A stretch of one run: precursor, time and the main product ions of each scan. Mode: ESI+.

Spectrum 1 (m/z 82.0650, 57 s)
51.9808 4
54.0422 7
55.0184 5
58.9980 35
62.0241 6
71.0291 100
77.0082 37
80.0343 41
80.0574 32
82.0653 14

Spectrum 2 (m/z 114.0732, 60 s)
55.9346 1
72.0808 6
72.9371 100
73.0468 7
86.0712 1
90.9476 62
91.0573 27
108.9582 17

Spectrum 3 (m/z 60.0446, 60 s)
59.9304 1
59.9614 1
60.0446 100
60.0527 57
60.0810 48

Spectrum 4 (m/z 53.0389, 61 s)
50.0154 3
51.0232 8
53.0389 100

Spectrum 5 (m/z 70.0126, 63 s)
53.5481 2
56.0133 2
56.9651 100
58.5049 4
61.8467 2
64.1746 2
65.8189 2
67.5100 23
68.0116 2

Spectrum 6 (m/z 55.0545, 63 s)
51.0233 2
53.0025 14
53.0389 36
55.0545 100

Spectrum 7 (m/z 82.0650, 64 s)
53.0510 5
54.0423 9
55.0182 11
58.9980 35
71.0291 100
77.0083 34
80.0342 44
80.0576 31

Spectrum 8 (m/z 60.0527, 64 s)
54.0058 2
54.9635 1
60.0527 100

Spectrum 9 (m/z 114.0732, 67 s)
55.9345 1
72.0808 6
72.9371 100
73.0467 6
86.0712 1
90.9476 65
91.0572 27
108.9582 17

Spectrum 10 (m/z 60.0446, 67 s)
54.0058 1
58.0371 1
60.0446 100

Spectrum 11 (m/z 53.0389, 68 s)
50.0154 3
51.0232 8
53.0389 100

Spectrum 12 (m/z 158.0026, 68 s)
78.9969 4
88.9523 1
97.0075 22
106.9918 30
111.9683 4
125.0024 100
129.9789 2
148.0184 1
158.0029 3

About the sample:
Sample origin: Homo sapiens
Material: plasma
Method: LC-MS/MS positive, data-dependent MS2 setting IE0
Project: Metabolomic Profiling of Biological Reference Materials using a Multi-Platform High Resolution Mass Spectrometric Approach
